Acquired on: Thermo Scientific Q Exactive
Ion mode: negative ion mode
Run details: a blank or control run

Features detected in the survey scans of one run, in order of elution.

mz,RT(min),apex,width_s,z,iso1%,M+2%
97.000,10.23,2.1e5,4,-,-,-
156.998,10.23,5.0e4,9,-,-,-
83.049,10.23,4.6e4,20,-,-,-
136.863,10.24,2.9e4,10,-,-,-
156.998,10.26,5.2e4,3,-,-,-
105.955,10.27,4.8e4,2,-,-,-
78.982,10.27,3.6e4,3,-,-,-
358.869,10.28,3.6e4,82,-,-,-
140.963,10.29,2.1e5,11,-,-,-
217.108,10.32,2.8e4,12,-,-,-
96.939,10.34,1.9e5,9,-,-,-
298.931,10.34,1.0e5,113,-,-,-
97.000,10.37,1.7e5,9,-,-,-
119.076,10.37,5.0e4,17,-,-,-
123.036,10.38,3.1e4,18,-,-,-
320.913,10.38,2.8e4,87,-,-,-
156.998,10.39,5.3e4,6,-,-,-
136.863,10.39,2.9e4,4,-,-,-
140.963,10.40,2.2e5,5,1,5,-
96.960,10.43,1.7e5,9,-,-,-
156.998,10.43,5.3e4,5,-,-,-
136.863,10.44,2.6e4,4,-,-,-
140.964,10.46,1.9e5,6,-,-,-
97.000,10.46,1.5e5,7,-,-,-
96.939,10.46,1.4e5,4,-,-,-
118.994,10.46,4.2e4,11,-,-,-
83.001,10.46,3.8e4,11,-,-,-
78.937,10.46,3.5e4,11,-,-,-
217.108,10.49,2.1e4,7,-,-,-
156.998,10.50,4.9e4,4,-,-,-
121.039,10.50,3.2e4,6,-,-,-
96.960,10.54,1.7e5,4,-,-,-
181.947,10.54,6.3e4,224,-,-,-
140.963,10.56,2.1e5,4,-,-,-
141.070,10.56,1.1e5,4,-,-,-
217.108,10.57,2.4e4,13,-,-,-
238.910,10.58,5.1e4,118,-,-,-
156.998,10.58,4.8e4,3,-,-,-
105.955,10.58,4.3e4,17,-,-,-
96.939,10.59,1.2e5,4,-,-,-
182.921,10.59,1.8e4,4,-,-,-
141.071,10.60,2.0e5,4,1,5,-
119.077,10.60,4.7e4,12,-,-,-
83.049,10.60,4.2e4,22,-,-,-
121.039,10.60,3.1e4,3,-,-,-
96.960,10.62,1.7e5,6,-,-,-
83.050,10.63,1.8e4,24,-,-,-
140.963,10.65,2.0e5,5,-,-,-
96.939,10.65,1.2e5,6,-,-,-
156.998,10.66,4.9e4,6,-,-,-
141.070,10.68,1.9e5,4,-,-,-
260.892,10.68,5.5e4,125,-,-,-
97.001,10.70,1.1e5,6,-,-,-
121.073,10.70,3.0e4,12,-,-,-
96.960,10.71,1.6e5,4,-,-,-
141.036,10.72,1.9e4,22,-,-,-
105.955,10.74,4.5e4,6,-,-,-
121.039,10.74,3.1e4,4,-,-,-
119.077,10.76,3.7e4,5,-,-,-
217.108,10.76,2.5e4,6,-,-,-
301.906,10.76,2.0e4,116,-,-,-
140.963,10.77,2.1e5,8,-,-,-
96.939,10.77,1.1e5,4,-,-,-
156.999,10.77,5.5e4,5,-,-,-
118.993,10.77,4.5e4,14,-,-,-
83.001,10.77,4.3e4,14,-,-,-
83.050,10.77,3.0e4,2,-,-,-
78.936,10.77,2.7e4,35,-,-,-
121.039,10.79,3.6e4,4,-,-,-
96.939,10.80,1.0e5,8,-,-,-
141.070,10.81,1.9e5,2,-,-,-
156.998,10.83,5.1e4,6,-,-,-
141.070,10.86,1.9e5,4,-,-,-
97.000,10.86,9.7e4,9,-,-,-
148.906,10.86,3.6e4,11,-,-,-
112.999,10.86,2.2e4,145,-,-,-
136.863,10.89,2.9e4,39,-,-,-
141.071,10.90,2.0e5,4,1,5,-
156.998,10.90,5.2e4,4,-,-,-
97.001,10.93,7.4e4,5,-,-,-
105.955,10.93,3.7e4,9,-,-,-
119.077,10.93,3.6e4,5,-,-,-
140.964,10.94,2.1e5,4,1,5,-
96.939,10.94,9.0e4,9,-,-,-
118.993,10.94,4.7e4,21,-,-,-
141.070,10.98,2.1e5,7,-,-,-
121.039,11.00,3.6e4,4,-,-,-
123.036,11.01,2.7e4,55,-,-,-
156.998,11.02,5.2e4,8,-,-,-
342.895,11.02,2.0e4,88,-,-,-
140.963,11.03,2.0e5,4,-,-,-
260.976,11.03,1.1e5,307,-,-,-
105.955,11.05,4.2e4,5,-,-,-
141.071,11.06,1.8e5,5,-,-,-
140.963,11.08,1.4e5,6,-,-,-
121.039,11.08,3.1e4,3,-,-,-
156.999,11.11,5.1e4,6,-,-,-
217.108,11.12,2.8e4,27,-,-,-
141.071,11.13,1.8e5,4,-,-,-
105.955,11.14,4.3e4,11,-,-,-
121.039,11.15,3.6e4,8,-,-,-
96.939,11.16,7.9e4,6,-,-,-
141.070,11.17,2.0e5,3,-,-,-
83.001,11.19,4.3e4,9,-,-,-
141.070,11.22,2.0e5,4,-,-,-
97.000,11.22,7.3e4,9,-,-,-
156.998,11.24,5.3e4,9,-,-,-
140.963,11.25,2.0e5,4,1,5,-
182.921,11.26,2.0e4,7,-,-,-
121.039,11.30,3.7e4,14,-,-,-
148.906,11.31,4.1e4,31,-,-,-
140.964,11.34,2.0e5,7,-,-,-
156.998,11.36,5.4e4,3,-,-,-
123.036,11.37,2.1e4,16,-,-,-
141.070,11.38,1.9e5,9,-,-,-
217.108,11.38,2.5e4,16,-,-,-
105.955,11.42,4.6e4,11,-,-,-
136.863,11.46,2.9e4,21,-,-,-
121.039,11.48,3.5e4,8,-,-,-
140.963,11.51,2.0e5,9,-,-,-
156.998,11.52,5.1e4,11,-,-,-
118.993,11.52,4.8e4,26,-,-,-
83.001,11.52,4.5e4,30,-,-,-
120.988,11.52,4.5e4,4,-,-,-
85.004,11.52,2.9e4,151,-,-,-
105.955,11.53,3.6e4,5,-,-,-
121.074,11.53,3.2e4,14,-,-,-
182.921,11.54,2.0e4,5,-,-,-
172.098,11.57,3.0e4,3,-,-,-
123.036,11.63,2.5e4,22,-,-,-
121.039,11.66,3.3e4,9,-,-,-
96.939,11.68,5.4e4,9,-,-,-
118.994,11.68,4.2e4,6,-,-,-
83.001,11.68,4.2e4,8,-,-,-
182.922,11.69,2.0e4,8,-,-,-
141.070,11.71,1.6e5,4,-,-,-
140.963,11.72,2.0e5,4,-,-,-
141.071,11.78,1.9e5,25,-,-,-
140.963,11.80,1.9e5,11,-,-,-
140.072,11.81,1.8e4,58,-,-,-
136.863,11.86,3.5e4,23,-,-,-
97.000,11.88,5.2e4,28,-,-,-
119.077,11.88,4.7e4,37,-,-,-
83.049,11.89,4.4e4,37,-,-,-
121.039,11.90,4.1e4,19,-,-,-
155.874,11.94,3.7e4,165,-,-,-
136.863,11.94,2.7e4,7,-,-,-
141.070,11.95,1.4e5,9,-,-,-
91.030,11.95,2.0e4,23,-,-,-
140.964,11.97,1.9e5,4,-,-,-
243.899,11.98,3.0e4,60,-,-,-
106.987,11.98,2.1e4,177,-,-,-
143.991,12.03,8.9e4,121,-,-,-
136.863,12.03,3.1e4,20,-,-,-
140.963,12.05,1.3e5,3,-,-,-
120.988,12.09,3.8e4,4,-,-,-
123.036,12.12,2.2e4,21,-,-,-
115.007,12.12,2.1e4,40,-,-,-
305.023,12.15,1.9e4,83,-,-,-
121.039,12.22,4.3e4,5,-,-,-
270.942,12.22,2.4e4,94,-,-,-
140.963,12.25,2.0e5,16,1,5,-
141.070,12.26,2.0e5,9,-,-,-
182.922,12.26,1.8e4,7,-,-,-
121.039,12.31,3.4e4,4,-,-,-
136.863,12.34,2.7e4,6,-,-,-
121.039,12.36,2.7e4,2,-,-,-
282.958,12.37,8.6e4,315,-,-,-
119.077,12.37,4.8e4,10,-,-,-
141.071,12.38,2.1e5,7,1,5,-
83.049,12.38,4.6e4,5,-,-,-
144.975,12.40,3.1e4,91,-,-,-
217.108,12.41,2.8e4,54,-,-,-
140.964,12.42,2.1e5,5,-,-,-
96.939,12.42,5.5e4,6,-,-,-
118.993,12.42,4.8e4,6,-,-,-
105.955,12.42,4.7e4,26,-,-,-
83.001,12.42,4.6e4,6,-,-,-
83.049,12.42,3.6e4,4,-,-,-
264.908,12.42,2.3e4,44,-,-,-
286.974,12.42,1.9e4,93,-,-,-
158.944,12.43,2.7e4,149,-,-,-
156.998,12.44,6.0e4,50,-,-,-
141.070,12.45,2.2e5,2,-,-,-
224.916,12.46,4.6e4,138,-,-,-
121.039,12.48,3.9e4,7,-,-,-
256.996,12.48,2.6e4,44,-,-,-
83.049,12.49,4.6e4,9,-,-,-
364.961,12.49,3.3e4,140,-,-,-
106.024,12.49,2.4e4,71,-,-,-
182.922,12.49,2.0e4,9,-,-,-
141.070,12.50,1.9e5,3,-,-,-
140.963,12.51,2.1e5,11,-,-,-
203.023,12.53,3.2e4,39,-,-,-
182.922,12.53,2.0e4,3,-,-,-
134.866,12.55,5.1e4,179,-,-,-
136.863,12.55,3.8e4,22,-,-,-
107.994,12.55,2.0e4,55,-,-,-
116.973,12.55,2.0e4,40,-,-,-
140.963,12.56,2.3e5,7,1,5,-
217.108,12.56,3.0e4,31,-,-,-
123.036,12.56,2.7e4,12,-,-,-
101.981,12.58,2.0e4,106,-,-,-
83.050,12.58,1.8e4,11,-,-,-
83.001,12.59,4.1e4,17,-,-,-
182.922,12.59,2.0e4,4,-,-,-
156.998,12.60,5.0e4,9,-,-,-
141.071,12.61,2.0e5,10,-,-,-
148.906,12.61,5.1e4,104,-,-,-
119.076,12.62,5.1e4,10,-,-,-
97.000,12.62,5.0e4,9,-,-,-
140.963,12.64,2.3e5,9,-,-,-
182.922,12.66,1.9e4,3,-,-,-
134.865,12.68,8.0e4,200,-,-,-
123.036,12.68,2.6e4,21,-,-,-
228.932,12.69,4.2e4,79,-,-,-
299.006,12.69,3.8e4,37,-,-,-
132.868,12.70,1.3e5,199,-,-,-
121.039,12.70,4.2e4,9,-,-,-
204.971,12.72,7.4e4,109,-,-,-
156.998,12.72,5.7e4,7,-,-,-
246.981,12.72,5.4e4,118,-,-,-
188.939,12.72,2.9e4,85,-,-,-
140.964,12.73,2.0e5,7,-,-,-
105.955,12.73,6.0e4,15,-,-,-
106.024,12.75,2.3e4,22,-,-,-
263.012,12.75,2.1e4,75,-,-,-
141.071,12.76,2.2e5,7,-,-,-
224.803,12.76,3.4e4,44,-,-,-
202.026,12.77,2.6e4,42,-,-,-
276.941,12.77,2.2e4,47,-,-,-
162.960,12.78,7.4e4,99,-,-,-
105.955,12.78,5.5e4,4,-,-,-
120.988,12.78,3.6e4,4,-,-,-
100.986,12.78,2.3e4,103,-,-,-
174.992,12.79,2.2e5,79,-,-,-
140.963,12.79,2.0e5,8,-,-,-
181.009,12.79,1.1e5,138,-,-,-
83.050,12.79,2.1e4,11,-,-,-
187.905,12.81,2.0e4,58,-,-,-
143.916,12.82,1.3e5,55,-,-,-
132.982,12.82,5.3e4,41,-,-,-
105.955,12.82,5.1e4,11,-,-,-
121.039,12.82,3.6e4,7,-,-,-
83.001,12.83,3.8e4,15,-,-,-
90.971,12.84,2.7e4,50,-,-,-
115.004,12.87,1.1e5,34,-,-,-
191.056,12.87,6.1e4,20,-,-,-
240.947,12.87,2.9e4,142,-,-,-
98.972,12.90,5.8e4,11,-,-,-
177.040,12.90,5.4e4,18,-,-,-
121.039,12.90,3.1e4,5,-,-,-
148.033,12.91,3.6e4,18,-,-,-
189.040,12.91,3.5e4,10,-,-,-
96.976,12.92,7.3e4,21,-,-,-
120.988,12.92,3.3e4,4,-,-,-
121.074,12.92,2.7e4,6,-,-,-
179.056,12.93,2.8e4,22,-,-,-
162.893,12.93,2.7e4,8,-,-,-
175.025,12.94,3.2e4,7,-,-,-
99.926,12.97,1.7e5,54,-,-,-
97.000,12.97,7.5e4,9,-,-,-
98.956,12.97,2.7e4,10,-,-,-
171.911,12.97,2.3e4,9,-,-,-
140.964,12.98,1.7e5,2,-,-,-
134.895,12.98,1.7e5,11,-,-,-
118.994,12.98,7.6e4,6,-,-,-
158.082,12.98,7.1e4,2,-,-,-
144.067,12.98,6.0e4,2,-,-,-
121.039,12.98,5.9e4,6,-,-,-
130.051,12.98,5.9e4,3,-,-,-
172.098,12.98,4.3e4,3,-,-,-
186.113,12.98,2.0e4,14,-,-,-
184.098,12.99,1.6e5,3,-,-,-
102.056,12.99,1.3e5,3,-,-,-
116.035,12.99,8.0e4,3,-,-,-
124.040,12.99,5.8e4,3,-,-,-
136.892,12.99,5.7e4,10,-,-,-
121.073,12.99,5.1e4,8,-,-,-
86.025,12.99,5.1e4,3,-,-,-
124.052,12.99,4.9e4,3,-,-,-
241.108,12.99,4.7e4,3,-,-,-
110.036,12.99,4.0e4,4,-,-,-
125.036,12.99,3.9e4,4,-,-,-
151.051,12.99,3.7e4,4,-,-,-
142.051,12.99,3.5e4,5,-,-,-
115.921,12.99,3.5e4,12,-,-,-
137.072,12.99,3.1e4,3,-,-,-
127.051,12.99,3.1e4,5,-,-,-
319.140,12.99,3.0e4,4,-,-,-
88.040,12.99,2.8e4,4,-,-,-
99.020,12.99,2.8e4,16,-,-,-
165.067,12.99,2.7e4,3,-,-,-
154.051,12.99,2.5e4,9,-,-,-
197.093,12.99,2.3e4,4,-,-,-
135.895,12.99,2.2e4,10,-,-,-
154.087,12.99,2.1e4,13,-,-,-
91.030,12.99,1.9e4,28,-,-,-
165.997,12.99,1.9e4,5,-,-,-
236.953,12.99,1.9e4,11,-,-,-
141.070,13.00,1.7e5,16,-,-,-
194.906,13.00,1.1e5,11,-,-,-
117.929,13.00,1.1e5,11,-,-,-
122.061,13.00,4.2e4,13,-,-,-
307.140,13.00,3.2e4,4,-,-,-
161.914,13.00,3.0e4,9,-,-,-
118.927,13.00,2.5e4,11,-,-,-
321.155,13.00,2.5e4,9,-,-,-
100.926,13.00,2.0e4,62,-,-,-
161.936,13.00,2.0e4,10,-,-,-
160.935,13.01,1.7e5,11,-,-,-
156.999,13.01,7.1e4,17,-,-,-
159.939,13.01,7.0e4,11,-,-,-
114.934,13.01,5.3e4,11,-,-,-
174.934,13.01,2.7e4,11,-,-,-
196.895,13.01,1.9e4,11,-,-,-
140.963,13.03,1.6e5,7,-,-,-
96.939,13.03,9.2e4,21,-,-,-
176.936,13.03,5.9e4,29,-,-,-
118.993,13.03,5.0e4,31,-,-,-
198.918,13.05,3.7e4,34,-,-,-
191.020,13.06,8.2e4,26,-,-,-
159.965,13.06,3.3e4,29,-,-,-
96.940,13.08,5.0e4,8,-,-,-
118.994,13.10,2.6e4,8,-,-,-
97.000,13.12,9.1e4,14,-,-,-
358.869,13.12,1.9e4,62,-,-,-
194.946,13.13,1.4e5,34,-,-,-
174.947,13.13,9.4e4,36,-,-,-
156.998,13.13,7.6e4,9,-,-,-
314.905,13.13,5.0e4,28,-,-,-
171.139,13.14,1.1e5,487,-,-,-
336.887,13.16,4.5e4,31,-,-,-
121.039,13.18,3.5e4,8,-,-,-
97.001,13.22,5.9e4,11,-,-,-
105.955,13.22,3.8e4,8,-,-,-
119.077,13.22,3.0e4,9,-,-,-
83.050,13.22,2.7e4,8,-,-,-
155.064,13.22,1.8e4,7,-,-,-
136.863,13.23,1.9e4,11,-,-,-
140.963,13.24,1.7e5,11,-,-,-
154.940,13.24,2.6e4,36,-,-,-
156.998,13.25,7.3e4,7,-,-,-
141.070,13.27,1.3e5,5,-,-,-
119.076,13.29,4.9e4,8,-,-,-
96.939,13.31,7.0e4,9,-,-,-
105.955,13.33,3.5e4,6,-,-,-
141.071,13.34,1.7e5,20,-,-,-
156.998,13.40,7.7e4,4,-,-,-
83.049,13.40,3.2e4,9,-,-,-
154.941,13.40,2.3e4,11,-,-,-
155.064,13.40,2.2e4,5,-,-,-
121.039,13.41,3.0e4,3,-,-,-
97.000,13.43,6.3e4,21,-,-,-
205.160,13.45,2.0e4,343,-,-,-
140.964,13.49,1.7e5,14,-,-,-
118.994,13.50,5.4e4,21,-,-,-
119.077,13.51,5.6e4,9,-,-,-
121.074,13.51,4.4e4,9,-,-,-
120.988,13.51,4.2e4,10,-,-,-
155.064,13.53,2.0e4,7,-,-,-
141.071,13.56,1.7e5,11,-,-,-
83.050,13.56,3.1e4,8,-,-,-
217.108,13.65,2.5e4,22,-,-,-
136.863,13.67,2.2e4,6,-,-,-
105.955,13.69,4.5e4,18,-,-,-
140.963,13.71,1.7e5,22,-,-,-
83.001,13.71,3.6e4,16,-,-,-
200.174,13.72,2.0e4,143,-,-,-
156.998,13.74,7.7e4,18,-,-,-
123.036,13.75,2.5e4,84,-,-,-
121.039,13.76,4.0e4,10,-,-,-
217.108,13.78,2.3e4,8,-,-,-
140.964,13.81,1.2e5,3,-,-,-
141.070,13.84,1.7e5,3,-,-,-
121.073,13.84,5.7e4,9,-,-,-
119.076,13.84,5.3e4,9,-,-,-
97.000,13.84,5.1e4,9,-,-,-
83.049,13.84,4.3e4,9,-,-,-
155.063,13.84,2.7e4,38,-,-,-
299.202,13.85,3.2e4,27,-,-,-
105.955,13.87,3.8e4,4,-,-,-
158.944,13.87,2.2e4,123,-,-,-
154.940,13.94,2.6e4,11,-,-,-
105.955,13.96,4.4e4,8,-,-,-
312.172,13.96,1.9e4,151,-,-,-
217.108,13.97,2.4e4,6,-,-,-
140.963,13.99,1.6e5,8,-,-,-
141.071,14.01,1.7e5,8,-,-,-
97.000,14.01,4.9e4,13,-,-,-
122.033,14.03,1.8e5,4,-,-,-
105.955,14.03,3.5e4,5,-,-,-
217.108,14.03,2.1e4,5,-,-,-
136.863,14.04,2.1e4,9,-,-,-
96.939,14.07,4.5e4,3,-,-,-
140.964,14.08,1.6e5,6,-,-,-
122.033,14.08,1.6e5,7,-,-,-
83.001,14.08,3.7e4,24,-,-,-
115.004,14.09,4.5e4,13,-,-,-
141.071,14.10,1.7e5,5,-,-,-
